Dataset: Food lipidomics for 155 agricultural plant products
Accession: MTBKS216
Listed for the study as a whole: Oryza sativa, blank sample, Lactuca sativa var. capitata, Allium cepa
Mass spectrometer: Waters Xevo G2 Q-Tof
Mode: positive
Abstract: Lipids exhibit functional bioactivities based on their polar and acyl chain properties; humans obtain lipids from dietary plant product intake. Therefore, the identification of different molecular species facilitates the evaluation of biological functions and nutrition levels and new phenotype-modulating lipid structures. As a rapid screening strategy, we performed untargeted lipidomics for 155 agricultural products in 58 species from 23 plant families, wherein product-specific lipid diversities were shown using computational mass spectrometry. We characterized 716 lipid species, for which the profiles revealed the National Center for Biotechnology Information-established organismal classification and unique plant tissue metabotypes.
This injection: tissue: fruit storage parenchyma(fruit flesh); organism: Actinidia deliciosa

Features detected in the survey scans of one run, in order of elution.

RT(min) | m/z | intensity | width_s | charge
12.28 | 1354.046 | 2.5e2 | 2 | -
12.29 | 149.024 | 9.0e2 | 4 | -
12.29 | 139.121 | 5.5e2 | 2 | -
12.29 | 114.087 | 3.4e2 | 3 | -
12.30 | 183.144 | 3.0e2 | 2 | -
12.30 | 279.163 | 5.2e2 | 2 | -
12.30 | 1263.195 | 5.0e2 | 2 | -
12.30 | 155.121 | 2.8e2 | 2 | -
12.30 | 1352.060 | 2.4e2 | 4 | -
12.31 | 427.379 | 6.3e2 | 1 | -
12.31 | 392.285 | 5.2e2 | 2 | -
12.31 | 1265.205 | 4.4e2 | 1 | -
12.32 | 156.138 | 3.0e2 | 4 | -
12.32 | 219.174 | 2.3e2 | 3 | -
12.32 | 1263.214 | 7.1e2 | 1 | -
12.32 | 183.149 | 4.5e2 | 2 | -
12.32 | 118.087 | 2.3e2 | 1 | -
12.33 | 147.931 | 7.5e2 | 6 | -
12.33 | 142.124 | 4.3e2 | 2 | -
12.34 | 188.956 | 6.1e2 | 1 | -
12.34 | 450.346 | 4.5e2 | 1 | -
12.34 | 427.382 | 4.2e2 | 2 | 1
12.34 | 129.104 | 4.2e2 | 1 | -
12.34 | 167.035 | 3.3e2 | 2 | -
12.34 | 158.156 | 2.6e2 | 4 | -
12.34 | 149.015 | 2.4e2 | 1 | -
12.35 | 226.177 | 2.5e2 | 1 | -
12.35 | 111.091 | 9.2e2 | 5 | -
12.35 | 1263.184 | 5.2e2 | 2 | -
12.35 | 155.119 | 3.7e2 | 2 | -
12.35 | 1353.068 | 3.4e2 | 3 | -
12.35 | 1265.180 | 3.1e2 | 6 | -
12.36 | 207.157 | 3.7e2 | 1 | -
12.36 | 128.109 | 6.5e2 | 4 | -
12.36 | 1354.073 | 4.7e2 | 2 | -
12.37 | 137.107 | 2.2e2 | 6 | -
12.37 | 338.339 | 3.2e2 | 2 | -
12.37 | 714.510 | 2.4e2 | 3 | -
12.37 | 199.168 | 2.3e2 | 2 | -
12.38 | 1263.200 | 6.3e2 | 3 | -
12.38 | 188.960 | 6.1e2 | 6 | -
12.38 | 1354.017 | 4.6e2 | 1 | -
12.38 | 1265.199 | 3.9e2 | 3 | -
12.38 | 151.128 | 2.8e2 | 3 | -
12.39 | 149.930 | 8.6e2 | 4 | -
12.39 | 149.026 | 8.2e2 | 2 | -
12.39 | 338.334 | 7.5e2 | 2 | -
12.39 | 114.091 | 3.9e2 | 1 | -
12.39 | 427.376 | 3.3e2 | 2 | -
12.39 | 251.182 | 2.9e2 | 3 | -
12.39 | 183.152 | 5.1e2 | 3 | -
12.39 | 392.294 | 5.1e2 | 1 | -
12.39 | 137.110 | 2.3e2 | 2 | -
12.40 | 188.949 | 4.9e2 | 2 | -
12.40 | 890.732 | 2.3e2 | 3 | -
12.40 | 171.149 | 5.2e2 | 7 | -
12.40 | 142.122 | 3.8e2 | 2 | -
12.41 | 279.159 | 4.4e2 | 3 | -
12.41 | 170.154 | 3.1e2 | 2 | -
12.42 | 190.954 | 5.0e2 | 1 | -
12.42 | 183.147 | 4.6e2 | 6 | -
12.42 | 155.116 | 4.5e2 | 2 | -
12.43 | 151.126 | 4.6e2 | 1 | -
12.43 | 128.106 | 4.6e2 | 5 | -
12.45 | 149.931 | 7.9e2 | 13 | -
12.45 | 215.016 | 3.7e2 | 5 | -
12.45 | 151.122 | 5.6e2 | 6 | -
12.45 | 137.100 | 4.4e2 | 2 | -
12.45 | 158.155 | 2.5e2 | 3 | -
12.45 | 427.378 | 6.3e2 | 1 | -
12.46 | 190.957 | 9.9e2 | 4 | -
12.47 | 147.933 | 5.7e2 | 3 | -
12.47 | 1591.436 | 3.0e2 | 1 | -
12.48 | 128.110 | 4.4e2 | 3 | -
12.48 | 125.108 | 5.6e2 | 5 | -
12.48 | 188.957 | 5.0e2 | 2 | -
12.48 | 207.161 | 4.6e2 | 3 | -
12.49 | 219.172 | 2.4e2 | 7 | -
12.50 | 215.012 | 3.9e2 | 3 | -
12.50 | 191.070 | 2.4e2 | 2 | -
12.50 | 169.133 | 8.2e2 | 7 | -
12.52 | 114.091 | 4.0e2 | 8 | -
12.52 | 169.116 | 2.9e2 | 2 | -
12.52 | 151.117 | 2.7e2 | 3 | -
12.52 | 170.132 | 7.0e2 | 2 | -
12.53 | 427.384 | 3.6e2 | 2 | -
12.53 | 171.151 | 3.2e2 | 1 | -
12.54 | 183.149 | 8.0e2 | 3 | -
12.54 | 188.960 | 7.0e2 | 3 | -
12.54 | 155.118 | 4.0e2 | 2 | -
12.55 | 391.291 | 9.0e2 | 4 | -
12.55 | 139.125 | 4.3e2 | 3 | -
12.55 | 183.146 | 2.9e2 | 2 | -
12.55 | 149.025 | 5.7e2 | 2 | -
12.55 | 450.359 | 2.7e2 | 3 | -
12.56 | 142.121 | 3.4e2 | 4 | -
12.56 | 427.373 | 4.4e2 | 6 | -
12.56 | 139.111 | 4.3e2 | 2 | -
12.56 | 158.157 | 2.3e2 | 2 | -
12.56 | 129.105 | 3.5e2 | 3 | -
12.56 | 155.121 | 2.3e2 | 1 | -
12.57 | 391.283 | 9.7e2 | 2 | -
12.58 | 151.121 | 5.4e2 | 2 | -
12.58 | 207.157 | 2.6e2 | 5 | -
12.59 | 391.277 | 8.6e2 | 2 | -
12.59 | 167.035 | 3.7e2 | 2 | -
12.59 | 137.107 | 3.2e2 | 3 | -
12.60 | 129.108 | 2.5e2 | 2 | -
12.60 | 690.516 | 2.3e2 | 4 | -
12.60 | 392.287 | 2.9e2 | 3 | -
12.61 | 215.020 | 3.1e2 | 4 | -
12.61 | 155.114 | 2.9e2 | 3 | -
12.61 | 235.171 | 2.5e2 | 2 | -
12.61 | 156.140 | 2.6e2 | 3 | -
12.62 | 147.932 | 8.2e2 | 7 | -
12.63 | 391.285 | 8.1e2 | 1 | -
12.63 | 190.958 | 6.5e2 | 9 | -
12.63 | 183.149 | 3.6e2 | 4 | -
12.63 | 301.221 | 2.6e2 | 1 | -
12.63 | 170.154 | 2.4e2 | 3 | -
12.63 | 167.034 | 8.0e2 | 2 | -
12.64 | 128.108 | 5.9e2 | 8 | -
12.64 | 118.088 | 3.7e2 | 2 | -
12.64 | 125.110 | 3.6e2 | 3 | -
12.64 | 149.020 | 4.6e2 | 2 | -
12.64 | 171.149 | 4.1e2 | 6 | -
12.64 | 199.172 | 2.7e2 | 4 | -
12.65 | 392.294 | 3.0e2 | 2 | -
12.65 | 149.026 | 6.0e2 | 3 | -
12.65 | 149.934 | 5.6e2 | 1 | -
12.66 | 391.283 | 7.8e2 | 3 | -
12.66 | 139.117 | 6.1e2 | 2 | -
12.67 | 215.015 | 3.1e2 | 4 | -
12.67 | 392.282 | 2.8e2 | 2 | -
12.68 | 170.129 | 9.8e2 | 5 | -
12.68 | 301.212 | 3.4e2 | 3 | -
12.68 | 151.125 | 3.7e2 | 2 | -
12.69 | 171.151 | 4.8e2 | 3 | -
12.69 | 155.118 | 3.2e2 | 5 | -
12.69 | 690.504 | 5.0e2 | 2 | -
12.69 | 129.103 | 4.7e2 | 5 | -
12.69 | 149.023 | 4.4e2 | 3 | -
12.69 | 236.998 | 2.8e2 | 3 | -
12.70 | 149.931 | 8.5e2 | 3 | -
12.70 | 183.153 | 4.0e2 | 1 | -
12.70 | 151.122 | 2.5e2 | 2 | -
12.71 | 171.146 | 3.0e2 | 4 | -
12.72 | 116.106 | 2.6e2 | 3 | -
12.72 | 149.025 | 4.8e2 | 4 | -
12.73 | 714.511 | 2.4e2 | 2 | -
12.73 | 155.116 | 2.7e2 | 2 | -
12.74 | 146.121 | 2.4e2 | 2 | -
12.74 | 169.135 | 9.6e2 | 7 | -
12.75 | 199.172 | 2.5e2 | 3 | -
12.75 | 111.093 | 7.1e2 | 2 | -
12.75 | 188.962 | 8.3e2 | 2 | -
12.76 | 301.216 | 2.5e2 | 1 | -
12.76 | 171.127 | 2.4e2 | 2 | -
12.76 | 215.018 | 7.5e2 | 3 | -
12.77 | 151.121 | 3.2e2 | 3 | -
12.77 | 236.996 | 2.9e2 | 2 | -
12.77 | 151.100 | 2.5e2 | 2 | -
12.78 | 391.282 | 4.4e2 | 3 | -
12.78 | 467.804 | 7.5e2 | 1 | -
12.78 | 481.822 | 6.8e2 | 2 | -
12.78 | 933.752 | 3.4e2 | 2 | -
12.78 | 234.055 | 3.3e2 | 3 | -
12.79 | 149.931 | 7.6e2 | 8 | -
12.79 | 171.151 | 4.0e2 | 4 | -
12.79 | 125.105 | 3.7e2 | 2 | -
12.79 | 114.093 | 2.7e2 | 7 | -
12.80 | 453.785 | 2.6e2 | 3 | -
12.82 | 301.215 | 2.4e2 | 4 | -
12.82 | 149.027 | 2.4e2 | 4 | -
12.82 | 714.502 | 2.8e2 | 1 | 1
12.82 | 391.288 | 3.1e2 | 2 | -
12.83 | 712.498 | 3.2e2 | 2 | -
12.85 | 170.130 | 7.7e2 | 4 | -
12.85 | 151.123 | 2.3e2 | 4 | -
12.85 | 111.094 | 5.9e2 | 5 | -
12.86 | 391.281 | 2.3e2 | 2 | -
12.87 | 149.934 | 5.5e2 | 2 | -
12.88 | 171.146 | 7.4e2 | 1 | -
12.89 | 149.923 | 6.2e2 | 2 | -
12.89 | 177.052 | 2.7e2 | 2 | -
12.91 | 391.284 | 3.6e2 | 3 | -
12.92 | 188.958 | 7.3e2 | 7 | -
12.92 | 118.086 | 2.3e2 | 3 | -
12.92 | 171.146 | 5.0e2 | 1 | -
12.93 | 170.128 | 6.0e2 | 6 | -
12.94 | 188.955 | 7.2e2 | 4 | -
12.95 | 155.116 | 2.7e2 | 2 | -
12.96 | 139.046 | 2.5e2 | 1 | -
12.96 | 149.932 | 8.7e2 | 3 | -
12.96 | 128.109 | 3.2e2 | 1 | -
12.96 | 186.044 | 3.2e2 | 3 | -
12.97 | 128.100 | 2.3e2 | 3 | -
12.98 | 171.150 | 5.8e2 | 4 | -
12.99 | 128.105 | 2.7e2 | 2 | -
13.00 | 169.130 | 3.2e2 | 4 | -
13.00 | 215.016 | 6.6e2 | 5 | -
13.00 | 188.959 | 5.4e2 | 4 | -
13.01 | 170.124 | 7.0e2 | 1 | -
13.01 | 391.281 | 2.6e2 | 2 | -
13.02 | 190.959 | 7.1e2 | 6 | -
13.02 | 147.935 | 7.6e2 | 4 | -
13.03 | 215.020 | 7.4e2 | 2 | -
13.04 | 170.137 | 4.8e2 | 1 | -
13.04 | 171.142 | 3.0e2 | 3 | -
13.05 | 151.123 | 3.3e2 | 2 | -
13.05 | 183.145 | 2.6e2 | 2 | -
13.05 | 169.136 | 3.0e2 | 3 | -
13.05 | 111.096 | 2.5e2 | 2 | -
13.05 | 139.122 | 2.4e2 | 2 | -
13.05 | 144.983 | 2.5e2 | 3 | -
13.06 | 188.957 | 5.6e2 | 2 | -
13.07 | 215.006 | 2.2e2 | 1 | -
13.08 | 146.977 | 6.2e2 | 2 | -
13.08 | 200.059 | 2.6e2 | 4 | -
13.09 | 186.039 | 2.9e2 | 1 | -
13.09 | 128.112 | 2.8e2 | 2 | -
13.10 | 188.959 | 5.9e2 | 4 | -
13.10 | 423.002 | 2.8e2 | 3 | -
13.11 | 188.954 | 4.5e2 | 2 | -
13.11 | 144.979 | 5.4e2 | 1 | -
13.12 | 291.043 | 2.4e2 | 2 | -
13.12 | 171.153 | 5.5e2 | 2 | -
13.12 | 186.046 | 3.5e2 | 2 | -
13.13 | 171.134 | 7.7e2 | 1 | -
13.13 | 170.129 | 4.0e2 | 4 | -
13.15 | 155.108 | 4.8e2 | 2 | -
13.15 | 142.123 | 3.3e2 | 2 | -
13.16 | 146.984 | 4.2e2 | 2 | -
13.16 | 131.106 | 3.7e2 | 2 | -
13.16 | 170.126 | 4.4e2 | 3 | -
13.17 | 190.957 | 6.3e2 | 9 | -
13.18 | 170.132 | 3.7e2 | 2 | -
13.19 | 118.088 | 2.4e2 | 5 | -
13.19 | 188.956 | 8.8e2 | 5 | -
13.21 | 215.018 | 6.4e2 | 10 | -
13.22 | 171.149 | 8.4e2 | 3 | -
13.22 | 170.130 | 8.0e2 | 2 | -
13.24 | 103.953 | 2.9e2 | 2 | -
13.25 | 190.959 | 4.3e2 | 3 | -
13.25 | 215.024 | 4.3e2 | 1 | -
13.26 | 197.000 | 2.4e2 | 3 | -
13.27 | 149.928 | 6.4e2 | 5 | -
13.28 | 146.980 | 4.1e2 | 4 | -
13.28 | 186.045 | 3.0e2 | 1 | -
13.28 | 207.154 | 2.4e2 | 2 | -
13.28 | 149.932 | 6.5e2 | 4 | -
13.28 | 190.954 | 5.6e2 | 3 | -
13.30 | 215.013 | 6.1e2 | 2 | -
13.31 | 146.975 | 4.2e2 | 2 | -
13.31 | 129.020 | 2.4e2 | 2 | -
13.31 | 190.959 | 6.5e2 | 5 | -
13.32 | 169.130 | 3.6e2 | 3 | -
13.37 | 103.956 | 3.0e2 | 2 | -
13.38 | 190.952 | 4.0e2 | 2 | -
13.39 | 305.996 | 3.0e2 | 1 | -
13.40 | 190.957 | 7.0e2 | 4 | -
13.40 | 171.146 | 5.5e2 | 5 | -
13.41 | 188.958 | 6.6e2 | 9 | -
13.41 | 170.128 | 6.1e2 | 2 | -
13.42 | 111.097 | 2.3e2 | 2 | -
13.42 | 215.014 | 9.1e2 | 2 | -
13.42 | 118.083 | 3.5e2 | 3 | -
13.43 | 129.101 | 2.9e2 | 2 | -
13.44 | 111.091 | 2.8e2 | 5 | -
13.45 | 128.107 | 3.4e2 | 2 | -
13.47 | 147.935 | 4.3e2 | 2 | -
13.47 | 147.931 | 6.8e2 | 2 | -
13.48 | 155.111 | 4.4e2 | 1 | -
13.48 | 171.150 | 6.7e2 | 2 | -
13.48 | 190.961 | 5.0e2 | 5 | -
13.48 | 170.131 | 4.8e2 | 2 | -
13.49 | 197.002 | 3.0e2 | 3 | -
13.49 | 171.144 | 5.9e2 | 2 | -
13.50 | 169.129 | 3.0e2 | 2 | -
13.50 | 242.985 | 2.3e2 | 2 | -
13.51 | 147.934 | 4.6e2 | 2 | -
13.51 | 188.958 | 7.2e2 | 7 | -
13.52 | 147.929 | 6.9e2 | 1 | -
13.52 | 215.016 | 9.4e2 | 5 | -
13.55 | 190.957 | 6.5e2 | 6 | -
13.55 | 146.978 | 4.3e2 | 4 | -
13.57 | 147.937 | 5.0e2 | 2 | -
13.59 | 190.962 | 5.4e2 | 4 | -
13.59 | 155.971 | 3.3e2 | 2 | -
13.60 | 170.130 | 6.1e2 | 2 | -
13.61 | 149.933 | 8.3e2 | 11 | -
13.62 | 196.994 | 4.2e2 | 1 | -
13.62 | 118.088 | 3.0e2 | 2 | -
13.63 | 111.094 | 5.1e2 | 2 | -
13.63 | 391.283 | 2.4e2 | 2 | -
13.63 | 171.149 | 6.6e2 | 3 | -
13.63 | 146.983 | 6.4e2 | 16 | -
13.64 | 215.019 | 3.7e2 | 1 | -
13.64 | 155.975 | 3.0e2 | 2 | -
13.65 | 111.091 | 4.4e2 | 2 | -
13.66 | 190.960 | 5.8e2 | 6 | -
13.66 | 170.131 | 3.9e2 | 2 | -
13.67 | 182.988 | 2.7e2 | 2 | -
13.69 | 103.958 | 2.5e2 | 5 | -
13.69 | 242.981 | 2.8e2 | 2 | -
13.69 | 170.127 | 3.8e2 | 3 | -
13.69 | 197.006 | 3.2e2 | 4 | -
13.69 | 199.177 | 2.3e2 | 3 | -
13.71 | 114.090 | 2.4e2 | 1 | -
13.72 | 183.151 | 4.7e2 | 1 | -
13.73 | 188.959 | 8.6e2 | 5 | -
13.74 | 147.931 | 7.9e2 | 3 | -
13.75 | 190.966 | 3.9e2 | 3 | -
13.75 | 118.089 | 2.5e2 | 2 | -
13.75 | 190.957 | 5.4e2 | 4 | -
13.77 | 103.956 | 2.3e2 | 1 | -
13.78 | 169.127 | 2.5e2 | 3 | -
13.78 | 146.986 | 3.8e2 | 3 | -
13.78 | 170.133 | 4.0e2 | 1 | -
13.80 | 170.129 | 6.7e2 | 2 | -
13.81 | 197.003 | 3.1e2 | 2 | -
13.81 | 111.096 | 3.1e2 | 1 | -
13.81 | 155.981 | 2.7e2 | 2 | -
13.83 | 124.084 | 2.6e2 | 2 | -
13.83 | 215.017 | 5.4e2 | 9 | -
13.83 | 197.000 | 2.2e2 | 1 | -
13.84 | 151.128 | 2.8e2 | 3 | -
13.85 | 188.959 | 9.3e2 | 3 | -
13.86 | 155.976 | 2.3e2 | 4 | -
13.86 | 170.127 | 5.5e2 | 2 | -
13.89 | 190.958 | 7.5e2 | 3 | -
13.90 | 170.131 | 6.2e2 | 3 | -
13.91 | 146.977 | 3.8e2 | 2 | -
13.91 | 197.003 | 3.5e2 | 3 | -
13.93 | 147.028 | 6.4e2 | 2 | -
13.94 | 215.018 | 5.6e2 | 2 | -
13.94 | 146.984 | 4.3e2 | 3 | -
13.96 | 149.933 | 8.2e2 | 3 | -
13.96 | 190.961 | 4.5e2 | 2 | -
13.96 | 111.092 | 3.8e2 | 2 | -
13.96 | 197.002 | 3.5e2 | 2 | -
13.97 | 170.126 | 5.4e2 | 5 | -
13.97 | 171.148 | 7.1e2 | 3 | -
13.97 | 207.159 | 2.4e2 | 2 | -
13.99 | 170.130 | 4.4e2 | 5 | -
13.99 | 171.155 | 2.9e2 | 2 | -
14.00 | 146.977 | 5.6e2 | 2 | -
14.02 | 190.959 | 4.4e2 | 2 | -
14.03 | 155.118 | 5.1e2 | 3 | -
14.03 | 144.980 | 7.2e2 | 2 | -
14.04 | 169.133 | 2.7e2 | 4 | -
14.04 | 129.104 | 2.3e2 | 3 | -
14.05 | 111.097 | 2.3e2 | 1 | -
14.05 | 188.960 | 6.7e2 | 8 | -
14.05 | 125.104 | 2.3e2 | 1 | -
14.06 | 114.096 | 2.6e2 | 2 | -
14.07 | 215.017 | 4.3e2 | 3 | -
14.07 | 146.983 | 5.7e2 | 5 | -
14.10 | 171.141 | 2.7e2 | 2 | -
14.11 | 188.957 | 1.0e3 | 3 | -
14.11 | 171.154 | 4.4e2 | 1 | -
14.12 | 144.976 | 8.1e2 | 2 | -
14.12 | 158.153 | 2.8e2 | 2 | -
14.13 | 182.986 | 2.7e2 | 2 | -
14.14 | 149.030 | 3.0e2 | 2 | -
14.16 | 190.958 | 7.7e2 | 6 | -
14.16 | 215.013 | 4.7e2 | 3 | -
14.17 | 171.146 | 6.2e2 | 3 | -
14.18 | 188.952 | 6.2e2 | 2 | -
14.20 | 103.956 | 3.3e2 | 3 | -
14.20 | 171.150 | 1.0e3 | 2 | -
14.20 | 170.126 | 3.0e2 | 2 | -
14.20 | 128.112 | 3.2e2 | 1 | -
14.21 | 190.961 | 6.7e2 | 3 | -
14.21 | 146.981 | 5.8e2 | 5 | -
14.21 | 177.057 | 2.9e2 | 2 | -
14.21 | 188.964 | 4.2e2 | 3 | -
14.23 | 215.021 | 5.1e2 | 2 | -
14.24 | 207.166 | 2.4e2 | 2 | -
14.25 | 188.960 | 5.7e2 | 6 | -
14.26 | 128.109 | 3.5e2 | 2 | -
14.27 | 170.132 | 4.0e2 | 2 | -
14.28 | 171.149 | 5.7e2 | 9 | -
14.29 | 170.127 | 3.3e2 | 3 | -
14.29 | 111.096 | 2.6e2 | 3 | -
14.30 | 149.936 | 2.6e2 | 4 | -
14.31 | 149.925 | 4.5e2 | 3 | -
14.31 | 129.104 | 2.5e2 | 2 | -
14.31 | 111.091 | 2.4e2 | 2 | -
14.33 | 190.958 | 5.8e2 | 9 | -
14.33 | 170.125 | 3.2e2 | 4 | -
14.34 | 170.129 | 3.6e2 | 1 | -
14.35 | 182.986 | 2.3e2 | 2 | -
14.36 | 118.086 | 4.3e2 | 4 | -
14.36 | 215.020 | 3.9e2 | 2 | -
14.37 | 188.961 | 3.9e2 | 2 | -
14.37 | 111.092 | 2.2e2 | 1 | -
14.38 | 129.100 | 4.0e2 | 2 | -
14.39 | 391.284 | 2.3e2 | 3 | -
14.40 | 114.092 | 2.8e2 | 2 | -
14.42 | 149.024 | 2.2e2 | 2 | -
14.42 | 197.000 | 2.6e2 | 3 | -
14.43 | 146.981 | 4.4e2 | 6 | -
14.45 | 190.962 | 6.2e2 | 2 | -
14.46 | 170.130 | 4.9e2 | 4 | -
14.46 | 182.984 | 3.0e2 | 3 | -
14.46 | 188.961 | 4.7e2 | 3 | -
14.47 | 144.985 | 5.8e2 | 2 | -
